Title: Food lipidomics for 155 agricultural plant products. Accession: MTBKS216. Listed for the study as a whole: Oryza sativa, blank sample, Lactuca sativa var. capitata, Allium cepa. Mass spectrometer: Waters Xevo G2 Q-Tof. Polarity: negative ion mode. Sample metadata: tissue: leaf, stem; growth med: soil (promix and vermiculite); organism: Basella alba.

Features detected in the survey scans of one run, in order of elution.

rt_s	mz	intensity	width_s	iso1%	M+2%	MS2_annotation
221	740.521	3.2e3	5	-	-
222	789.519	8.7e2	5	-	-
223	983.595	3.5e4	6	58	-
223	937.592	3.6e3	6	38	-
223	843.415	2.9e3	7	-	-
223	1562.009	2.3e3	5	93	-
223	986.602	1.7e3	6	-	-
225	743.487	6.6e4	5	46	11	C40H73O10P [M-H]-
225	843.531	9.6e3	13	-	-
225	841.450	2.5e3	5	-	-
225	845.529	2.1e3	10	-	-
225	681.445	9.6e2	9	-	-
227	819.528	8.1e5	6	50	17
227	836.519	1.5e4	6	42	-
227	823.540	4.8e3	10	-	-
227	858.546	4.0e3	9	-	-
227	860.540	2.1e3	6	-	-
229	793.515	1.1e5	6	48	-	SQDG 32:0, C41H78O12S [M-H]-
229	746.509	8.8e3	8	28	-
229	773.523	8.1e3	9	-	-
229	824.548	6.8e3	13	56	-
231	1494.011	5.0e3	6	94	-
231	683.467	4.7e3	8	50	-
231	1515.004	1.8e3	10	-	-
231	738.503	8.3e2	10	-	-
233	719.488	9.7e4	8	45	-
233	959.596	9.4e4	8	-	-
233	913.589	6.8e3	10	-	-
233	709.482	4.6e3	8	37	17
233	973.617	2.6e3	6	-	-
233	820.421	1.6e3	10	-	-
233	1541.021	1.6e3	12	-	-
236	488.459	1.7e4	6	-	-
236	985.612	1.1e4	6	66	24
236	1468.014	3.7e3	8	-	-
236	109.040	8.8e2	8	-	-
236	1492.006	8.5e2	20	-	-
238	722.508	2.2e4	8	27	-
238	800.545	1.9e4	8	49	-	PC 34:3, C42H78NO8P [M+HCOO]-
241	826.564	3.1e4	11	56	15
241	712.494	1.8e4	8	-	-	PE 34:3, C39H72NO8P [M-H]-
241	823.554	1.5e4	10	-	-
241	838.537	4.2e3	6	51	-
241	861.555	3.8e3	14	42	-
243	747.521	2.9e4	6	50	11	PG 34:1, C40H77O10P [M-H]-
243	738.512	2.8e4	6	45	14	PE 36:4, C41H74NO8P [M-H]-
243	685.485	1.1e4	8	-	-	C38H70O8P-
243	1497.038	1.2e3	8	-	-
243	767.544	1.0e3	8	47	-
245	961.616	3.9e4	11	60	18
245	915.610	3.6e3	5	-	-
247	711.499	7.1e3	6	-	-	C40H73O8P [M-H]-
247	847.564	4.9e3	10	-	-
247	659.470	2.1e3	9	31	-
247	776.551	1.1e3	10	-	-
247	849.568	1.1e3	8	-	-
248	773.539	1.8e3	10	49	-
248	548.483	1.2e3	5	-	-
249	987.632	5.1e3	6	-	-
250	797.546	4.3e4	5	52	-
250	814.538	4.7e3	7	48	-
250	787.518	3.4e3	6	48	64
250	1561.138	1.7e3	4	-	-
250	811.564	9.4e2	6	48	-
251	802.563	4.7e4	7	51	14
251	1467.060	3.5e3	6	107	49
251	1472.067	2.0e3	8	105	-
251	743.538	1.9e3	6	-	-
251	742.543	1.6e3	18	-	-
253	714.510	6.7e4	6	43	12	C39H73NO8P-
253	823.560	4.4e4	6	50	-
253	747.520	7.1e3	6	-	-
253	1493.065	5.5e3	9	-	-
253	840.552	4.8e3	11	63	-
253	813.533	2.4e3	8	-	-
253	837.574	1.1e3	9	-	-
253	777.552	9.6e2	6	-	-
255	938.615	5.0e3	7	32	-
255	1499.094	9.8e2	6	-	-
257	828.577	3.4e4	9	47	14
257	687.498	6.5e3	9	43	-
257	863.569	2.0e3	9	55	-
257	769.554	1.6e3	7	37	-
257	768.553	1.1e3	11	-	-
259	740.525	2.1e4	7	46	-	PE 36:3, C41H76NO8P [M-H]-
259	749.535	6.7e3	8	-	-	PG 34:0, C40H79O10P [M-H]-
260	963.628	1.2e4	6	48	-
260	713.515	4.2e3	11	-	-
260	953.605	1.0e3	6	56	-
262	516.491	1.3e4	6	41	-
262	562.497	1.0e4	6	-	-
262	579.489	3.3e3	6	-	-
262	158.977	1.2e3	10	-	-
263	778.559	4.7e3	7	49	-
263	854.590	1.2e3	9	-	-
263	690.509	1.1e3	5	-	-
263	109.042	8.9e2	11	-	-
264	799.559	3.3e4	5	51	17
264	816.552	5.2e3	5	-	-
264	989.645	3.8e3	12	62	-
